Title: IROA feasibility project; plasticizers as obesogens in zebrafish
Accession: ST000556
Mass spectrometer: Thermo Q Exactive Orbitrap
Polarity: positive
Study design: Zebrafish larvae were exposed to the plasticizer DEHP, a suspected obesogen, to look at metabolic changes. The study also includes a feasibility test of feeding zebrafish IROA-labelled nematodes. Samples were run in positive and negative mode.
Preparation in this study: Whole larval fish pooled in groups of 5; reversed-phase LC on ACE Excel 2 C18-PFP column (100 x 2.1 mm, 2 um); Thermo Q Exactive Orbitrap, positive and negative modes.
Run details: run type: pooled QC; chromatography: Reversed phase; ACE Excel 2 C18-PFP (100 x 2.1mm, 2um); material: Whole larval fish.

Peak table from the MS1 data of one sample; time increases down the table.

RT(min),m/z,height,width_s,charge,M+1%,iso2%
1.09,87.044,1.5e5,1,-,-,-
1.09,136.048,3.9e5,9,-,-,-
1.10,83.060,1.2e6,2,-,-,-
1.10,162.050,4.6e5,4,-,-,-
1.10,390.189,4.5e5,2,-,-,-
1.10,73.078,2.1e5,2,-,-,-
1.10,319.117,2.0e5,3,-,-,-
1.10,257.147,1.3e5,2,-,-,-
1.11,131.118,3.5e5,3,-,-,-
1.11,202.038,4.3e5,4,-,-,-
1.11,235.165,2.8e5,2,-,-,-
1.11,273.112,2.1e5,2,-,-,-
1.12,143.032,2.1e5,2,-,-,-
1.12,162.075,1.6e5,2,-,-,-
1.12,81.521,6.0e5,4,-,-,-
1.12,174.113,1.4e5,2,-,-,-
1.13,70.013,6.6e5,3,-,-,-
1.13,217.118,3.0e5,2,-,-,-
1.13,109.521,2.8e5,2,-,-,-
1.13,118.526,1.7e5,2,-,-,-
1.13,83.060,1.1e6,3,1,5,-
1.13,298.131,3.6e5,2,-,-,-
1.13,189.123,1.9e5,2,-,-,-
1.13,122.019,2.3e5,5,-,-,-
1.13,130.008,1.6e5,3,-,-,-
1.14,181.052,1.2e6,2,-,-,-
1.14,70.013,6.3e5,2,-,-,-
1.14,219.008,2.4e5,2,-,-,-
1.14,167.012,2.2e5,4,-,-,-
1.14,391.284,1.6e5,84,-,-,-
1.14,132.066,1.1e6,2,1,6,-
1.14,177.018,1.5e5,2,-,-,-
1.14,160.096,4.9e5,2,1,10,-
1.14,130.967,2.1e5,4,-,-,-
1.14,110.009,1.9e5,3,-,-,-
1.14,82.537,1.5e5,3,-,-,-
1.15,158.961,4.9e5,4,-,-,-
1.15,100.033,2.1e5,4,-,-,-
1.15,171.992,1.3e5,4,-,-,-
1.15,143.996,7.1e5,3,1,4,-
1.15,84.960,4.8e5,4,-,-,-
1.15,139.982,4.8e5,4,-,-,-
1.15,91.028,4.6e5,4,-,-,-
1.15,102.034,3.6e5,4,-,-,-
1.15,128.019,2.9e5,2,-,-,-
1.15,102.970,1.8e5,4,-,-,-
1.15,184.985,1.8e5,3,-,-,-
1.15,162.998,1.6e5,3,-,-,-
1.15,158.003,1.5e5,3,-,-,-
1.15,148.976,1.5e5,3,-,-,-
1.15,120.023,1.4e5,4,-,-,-
1.16,79.021,4.3e5,2,-,-,-
1.16,171.076,1.2e6,2,1,7,-
1.16,104.071,8.1e5,2,1,4,-
1.16,126.052,4.3e5,2,1,6,-
1.16,101.003,1.5e5,2,-,-,-
1.16,129.102,3.0e5,2,-,-,-
1.16,112.028,2.8e5,2,-,-,-
1.18,176.103,5.5e5,2,1,5,-
1.18,111.029,2.9e5,4,-,-,-
1.18,105.021,1.5e5,4,-,-,-
1.18,201.006,1.1e6,4,-,-,-
1.18,119.519,1.1e6,4,-,-,-
1.18,121.014,3.7e5,4,-,-,-
1.18,100.039,3.3e5,2,1,6,-
1.18,146.081,2.1e5,3,-,-,-
1.18,173.012,1.5e5,4,-,-,-
1.18,76.039,9.6e5,2,-,-,-
1.18,173.092,8.1e5,2,1,8,-
1.18,205.029,7.5e5,4,-,-,-
1.18,74.002,2.6e5,4,-,-,-
1.18,221.050,1.6e5,4,-,-,-
1.18,122.537,1.6e5,4,-,-,-
1.18,164.068,1.6e5,2,-,-,-
1.18,146.023,1.4e5,4,-,-,-
1.18,110.514,1.3e5,4,-,-,-
1.19,237.028,9.9e5,4,-,-,-
1.19,142.086,9.4e5,2,1,8,-
1.19,190.964,5.7e5,5,-,-,-
1.19,131.027,4.4e5,4,-,-,-
1.19,225.034,2.7e5,4,-,-,-
1.19,153.058,2.1e5,2,-,-,-
1.19,227.011,1.8e5,4,-,-,-
1.19,283.041,1.8e5,2,-,-,-
1.19,205.987,1.8e5,3,-,-,-
1.19,265.023,1.1e6,4,1,8,-
1.19,74.024,3.6e5,2,-,-,-
1.19,116.529,3.4e5,4,-,-,-
1.19,219.133,2.8e5,2,-,-,-
1.19,275.008,2.3e5,3,1,11,-
1.19,216.018,2.1e5,6,-,-,-
1.19,309.048,2.0e5,4,-,-,-
1.19,83.007,1.7e5,5,-,-,-
1.20,233.982,1.1e6,3,-,-,-
1.20,113.021,1.1e6,3,1,3,-
1.20,187.107,6.7e5,2,1,8,-
1.20,98.984,4.8e5,6,-,-,-
1.20,178.053,4.6e5,2,1,8,-
1.20,170.078,4.0e5,2,-,-,-
1.20,157.025,1.7e5,4,-,-,-
1.20,141.030,3.3e5,3,-,-,-
1.20,152.068,1.0e6,2,1,5,-
1.20,128.525,5.6e5,4,-,-,-
1.20,133.061,3.4e5,2,-,-,-
1.20,84.081,2.7e5,2,-,-,-
1.21,139.531,1.3e6,4,1,2,2
1.21,315.018,6.1e5,4,1,18,-
1.21,262.129,4.5e5,2,1,11,-
1.21,120.020,2.4e5,4,-,-,-
1.21,199.082,2.3e5,5,-,-,-
1.21,150.976,2.3e5,4,-,-,-
1.21,302.120,1.9e5,1,-,-,-
1.21,231.989,1.4e5,4,-,-,-
1.21,219.098,8.3e5,2,1,9,-
1.21,185.985,4.5e5,5,-,-,-
1.21,212.102,2.6e5,2,1,11,-
1.21,92.012,2.2e5,4,-,-,-
1.21,135.003,1.4e6,5,-,-,-
1.21,128.986,8.3e5,5,-,-,-
1.21,146.996,7.8e5,5,1,4,-
1.21,94.515,6.3e5,6,-,-,-
1.21,98.512,6.3e5,5,-,-,-
1.21,110.975,6.3e5,5,-,-,-
1.21,175.107,4.8e5,2,1,9,-
1.21,113.964,4.2e5,6,-,-,-
1.22,170.012,1.0e6,6,-,-,-
1.22,106.023,7.9e5,6,-,-,-
1.22,152.002,7.4e5,6,1,5,-
1.22,165.007,4.7e5,5,-,-,-
1.22,132.102,2.7e5,2,-,-,-
1.22,85.510,2.1e5,4,-,-,-
1.22,92.026,1.4e5,6,-,-,-
1.22,188.022,8.6e5,6,1,6,-
1.22,94.065,3.8e5,4,1,8,-
1.22,115.530,3.4e5,6,-,-,-
1.22,176.030,2.0e5,6,-,-,-
1.23,193.001,7.6e5,6,-,-,-
1.23,242.997,1.5e5,5,1,18,-
1.23,141.066,1.1e6,2,1,7,-
1.23,166.084,3.1e5,4,-,-,-
1.23,112.526,3.0e5,5,-,-,-
1.23,104.022,2.1e5,6,-,-,-
1.24,157.017,5.4e5,2,-,-,-
1.24,121.006,3.1e5,2,-,-,-
1.24,159.076,1.9e5,3,-,-,-
1.25,141.519,2.8e5,2,-,-,-
1.25,132.514,2.5e5,2,-,-,-
1.25,114.514,1.6e5,2,-,-,-
1.25,95.016,9.0e5,2,-,-,-
1.25,116.998,1.6e5,2,-,-,-
1.26,117.017,6.6e5,2,-,-,-
1.26,105.509,5.1e5,2,-,-,-
1.26,157.047,2.5e5,2,-,-,-
1.26,135.065,1.5e5,2,-,-,-
1.26,189.087,7.9e5,3,1,9,-
1.26,84.081,3.2e5,3,1,6,-
1.26,211.069,2.1e5,3,1,12,-
1.27,152.068,4.7e5,2,1,6,-
1.27,184.057,7.9e5,2,1,6,-
1.28,115.526,2.4e5,2,-,-,-
1.28,259.092,2.2e5,2,1,13,-
1.28,102.055,1.0e6,3,1,5,-
1.28,127.034,5.0e5,2,-,-,-
1.28,124.037,2.1e5,2,-,-,-
1.29,219.133,2.5e5,3,1,10,-
1.29,82.537,1.9e5,28,-,-,-
1.29,231.083,2.2e5,2,1,10,-
1.29,148.060,1.8e5,3,-,-,-
1.29,227.086,1.6e5,2,-,-,-
1.30,151.035,1.4e5,74,-,-,-
1.31,102.034,4.6e5,30,-,-,-
1.32,70.013,5.8e5,32,-,-,-
1.32,92.522,1.8e5,30,-,-,-
1.32,167.012,2.6e5,61,-,-,-
1.33,110.060,3.4e5,4,1,7,-
1.33,117.055,2.9e5,3,1,6,-
1.33,116.528,1.7e5,3,-,-,-
1.34,247.091,6.7e5,3,1,10,-
1.34,172.541,3.8e5,3,-,-,-
1.34,269.075,4.7e5,4,1,11,-
1.34,113.034,1.3e6,3,1,4,4
1.34,157.047,2.0e5,4,1,6,-
1.35,162.998,2.2e5,73,-,-,-
1.35,83.022,2.0e5,14,-,-,-
1.35,150.014,1.4e5,8,-,-,-
1.35,74.060,1.4e5,8,-,-,-
1.37,106.049,1.6e5,3,-,-,-
1.38,172.040,1.0e6,2,1,6,5
1.38,83.061,1.1e6,4,-,-,-
1.38,166.053,2.1e5,5,1,8,-
1.39,283.032,1.4e5,3,-,-,-
1.39,171.534,9.4e5,3,-,-,-
1.39,209.055,3.4e5,3,1,9,-
1.39,155.045,1.4e5,3,-,-,-
1.40,229.118,7.7e5,4,1,11,-
1.40,82.026,1.4e5,49,-,-,-
1.40,160.026,1.4e5,3,2,12,-
1.41,233.077,1.5e5,4,1,8,-
1.41,131.045,3.6e5,3,1,5,-
1.43,134.081,5.6e5,4,-,-,-
1.44,129.052,6.7e5,3,1,5,-
1.45,176.128,3.0e5,4,1,8,-
1.48,187.071,4.6e5,3,1,7,-
1.48,171.026,2.9e5,3,-,-,-
1.49,131.034,1.1e6,3,1,5,-
1.49,169.061,1.4e5,3,1,8,16
1.49,123.518,4.4e5,3,-,-,-
1.50,135.084,3.1e5,4,-,-,-
1.50,178.086,3.0e5,4,1,8,-
1.50,100.039,2.6e5,4,1,6,-
1.52,348.069,1.3e5,4,1,12,-
1.55,130.098,3.3e5,3,1,5,-
1.55,114.055,1.6e5,5,1,9,-
1.57,169.061,5.3e5,3,1,8,-
1.57,217.129,2.4e5,3,1,8,-
1.57,126.021,2.0e5,3,-,-,-
1.58,124.063,4.1e5,3,1,7,-
1.58,135.026,2.9e5,4,-,-,-
1.58,148.060,2.1e5,3,1,7,-
1.58,153.016,4.0e5,4,1,8,-
1.58,85.028,4.0e5,4,1,5,-
1.58,112.039,2.8e5,3,1,6,-
1.58,109.521,2.0e5,4,-,-,-
1.59,123.518,5.7e5,4,-,-,-
1.59,114.512,1.6e5,4,-,-,-
1.59,176.001,1.5e5,3,-,-,-
1.59,180.100,2.0e5,4,1,8,-
1.61,167.092,1.5e5,3,-,-,-
1.62,135.084,1.4e5,3,-,-,-
1.62,162.058,1.7e5,3,-,-,-
1.63,120.024,1.7e5,31,-,-,-
1.64,269.123,3.0e5,4,1,12,-
1.65,155.081,1.4e5,3,1,9,-
1.65,193.097,1.8e5,3,1,10,-
1.67,83.022,2.8e5,21,-,-,-
1.68,103.050,1.5e5,4,-,-,-
1.68,125.032,1.5e5,3,-,-,-
1.68,130.034,1.4e5,3,-,-,-
1.69,162.076,7.5e5,4,1,6,-
1.69,172.040,3.0e5,4,1,6,7
1.69,130.602,1.7e5,3,-,-,-
1.69,144.065,1.4e5,6,-,-,-
1.69,184.057,1.3e5,5,1,6,-
1.69,120.065,1.8e5,4,-,-,-
1.70,150.058,6.4e5,4,-,-,-
1.70,87.044,6.4e5,3,1,5,-
1.70,105.055,1.5e5,3,-,-,-
1.70,113.031,1.5e5,3,-,-,-
1.71,144.541,2.6e5,3,-,-,-
1.71,439.177,1.6e5,2,1,16,-
1.72,153.547,6.4e5,3,-,-,-
1.72,145.049,3.6e5,3,-,-,-
1.72,226.128,5.4e5,3,1,10,-
1.72,85.028,2.0e5,4,-,-,-
1.72,188.549,1.3e5,2,-,-,-
1.73,97.029,2.0e5,4,-,-,-
1.73,127.039,1.8e5,3,-,-,-
1.73,197.554,1.5e5,2,2,17,-
1.73,120.536,5.9e5,3,-,-,-
1.73,111.531,5.4e5,3,-,-,-
1.73,125.528,2.4e5,3,-,-,-
1.73,135.036,2.3e5,3,-,-,-
1.73,146.042,2.2e5,3,-,-,-
1.73,178.542,8.4e5,2,2,14,-
1.73,100.023,6.0e5,3,-,-,-
1.73,123.026,6.0e5,3,-,-,-
1.73,190.082,4.0e5,4,1,6,-
1.73,232.012,3.2e5,3,1,8,-
1.73,214.002,3.0e5,3,1,8,-
1.73,169.536,2.7e5,2,-,-,-
1.73,213.544,1.7e5,2,-,-,-
1.73,158.029,1.6e5,2,-,-,-
1.73,360.125,1.5e5,2,-,-,-
1.74,83.061,9.4e5,2,-,-,-
1.74,143.539,8.3e5,3,-,-,-
1.74,109.029,7.6e5,3,-,-,-
1.74,132.031,3.5e5,3,-,-,-
1.74,114.021,2.8e5,3,-,-,-
1.74,167.034,1.4e5,2,-,-,-
1.74,281.073,5.9e5,3,1,13,-
1.74,229.974,3.1e5,3,-,-,-
1.74,189.123,8.5e5,3,1,8,-
1.74,230.045,2.2e5,3,-,-,-
1.74,102.055,1.5e5,5,-,-,-
1.75,84.044,1.1e6,4,1,4,-
1.75,131.047,2.6e5,3,-,-,-
1.75,208.063,2.0e5,3,-,-,-
1.75,382.029,1.8e5,3,1,10,-
1.75,252.530,2.2e5,2,-,-,-
1.76,298.077,1.1e6,3,1,11,-
1.76,504.052,2.9e5,3,1,17,-
1.77,359.045,1.9e5,3,-,-,-
1.77,170.032,1.4e6,4,-,-,-
1.78,83.061,1.2e6,5,-,-,-
1.78,208.523,2.6e5,3,-,-,-
1.78,204.098,1.7e5,3,-,-,-
1.78,152.022,1.4e5,10,-,-,-
1.78,191.017,1.3e6,3,-,-,-
1.78,252.988,7.8e5,4,-,-,-
1.78,272.023,3.1e5,3,2,23,-
1.78,390.983,2.3e5,3,1,12,-
1.78,225.525,1.8e5,3,-,-,-
1.78,375.010,5.7e5,3,1,14,-
1.78,142.025,5.2e5,4,-,-,-
1.78,543.036,4.1e5,3,1,22,3
1.78,168.028,3.8e5,4,-,-,-
1.78,294.013,2.2e5,4,-,-,-
1.78,217.527,2.0e5,3,-,-,-
1.78,206.020,1.8e5,3,-,-,-
1.78,393.019,1.3e5,3,-,-,-
1.79,270.998,6.3e5,5,1,9,-
1.79,356.037,2.6e5,3,2,31,-
1.79,197.014,4.9e5,3,-,-,-
1.79,268.960,1.7e5,4,-,-,-
1.80,188.128,3.9e5,4,1,10,-
1.80,162.024,2.2e5,5,-,-,-
1.82,138.052,1.4e5,4,-,-,-
1.82,210.061,7.2e5,4,-,-,-
1.82,215.016,6.8e5,4,1,8,-
1.82,175.024,3.0e5,3,1,8,-
1.82,154.518,2.6e5,4,-,-,-
1.82,193.034,1.7e5,3,1,8,-
1.82,157.014,1.6e5,3,1,12,-
1.83,154.047,5.0e5,3,1,5,-
1.83,129.018,9.1e5,4,1,6,-
1.83,145.513,6.7e5,3,1,2,3
1.83,147.029,4.3e5,4,1,7,-
1.83,139.003,1.6e5,4,-,-,-
1.84,96.044,2.3e5,8,1,5,-
1.84,132.066,6.2e5,8,1,5,-
1.84,114.055,5.1e5,4,1,8,-
1.86,147.076,3.0e5,4,1,5,-
1.87,83.022,3.0e5,8,-,-,-
1.87,103.520,1.5e5,22,1,10,-
1.88,115.050,1.7e5,4,-,-,-
1.92,156.078,1.7e5,4,-,-,-
1.92,150.052,1.7e5,3,1,6,-
1.93,177.063,7.1e5,3,1,8,-
1.93,109.076,1.1e6,3,1,7,-
1.93,175.107,9.4e5,3,1,7,-
1.95,139.050,8.3e5,3,-,-,-
1.95,100.033,3.2e5,16,-,-,-
1.95,122.019,2.5e5,106,-,-,-
1.95,199.046,1.5e5,4,-,-,-
1.95,296.069,4.1e5,4,-,-,-
1.96,175.002,7.4e5,4,1,6,-
1.96,117.519,2.1e5,3,-,-,-
1.97,138.043,8.7e5,3,-,-,-
1.97,83.061,8.2e5,6,1,6,-
1.97,273.084,6.1e5,3,1,10,-
1.97,182.104,5.9e5,4,1,7,-
1.97,126.524,4.4e5,3,-,-,-
1.97,220.998,2.3e5,4,-,-,-
1.97,183.051,3.4e5,4,-,-,-
1.98,152.070,5.4e5,4,1,8,-
1.99,188.128,3.9e5,4,-,-,-
2.03,116.053,7.8e5,4,-,-,-
2.03,139.037,2.3e5,3,1,7,-
2.03,99.044,1.9e5,4,1,7,-
2.03,117.055,4.2e5,4,1,5,-
2.05,184.992,1.5e5,4,-,-,-
2.06,113.031,1.3e6,4,-,-,-
2.06,105.055,9.5e5,3,1,5,-
2.06,124.028,6.7e5,3,1,2,16
2.06,122.036,6.2e5,4,-,-,-
2.06,176.052,5.6e5,3,2,16,-
2.06,110.528,4.8e5,3,-,-,-
2.06,101.523,2.7e5,3,-,-,-
2.06,99.021,1.8e5,3,-,-,-
2.06,122.081,1.7e5,3,-,-,-
2.06,97.991,1.4e5,5,-,-,-
2.06,189.007,8.6e5,4,1,5,-
2.06,204.979,7.3e5,4,1,6,5
2.06,149.019,6.2e5,3,1,4,-
2.06,144.541,2.7e5,3,-,-,-
2.06,293.055,1.8e5,3,1,12,-
2.06,133.535,1.7e5,3,-,-,-
2.06,184.028,1.6e5,4,-,-,-
2.06,143.002,1.5e5,3,-,-,-
2.07,157.097,3.9e5,4,1,8,-
2.07,247.049,2.3e5,3,-,-,-
2.07,179.079,1.7e5,4,-,-,-
2.07,207.017,2.7e5,5,-,-,-
2.08,188.091,1.8e5,4,1,9,-
2.11,102.034,4.3e5,22,-,-,-
2.13,92.522,1.9e5,40,-,-,-
2.14,91.027,4.7e5,105,-,-,-
2.15,142.086,1.5e5,3,-,-,-
2.15,160.096,8.6e5,3,1,8,-
2.16,154.047,1.2e6,4,1,6,-
2.16,114.055,2.7e5,4,-,-,-
2.16,115.028,2.0e5,7,-,-,-
2.16,90.055,6.3e5,4,1,4,-
2.16,115.050,1.9e5,3,-,-,-
2.18,169.033,4.9e5,3,-,-,-
2.18,176.065,2.7e5,3,-,-,-
2.18,79.520,1.4e5,4,-,-,-
2.18,216.054,3.0e5,4,-,-,-
2.18,219.133,2.5e5,3,-,-,-
2.18,263.196,1.6e5,3,-,-,-
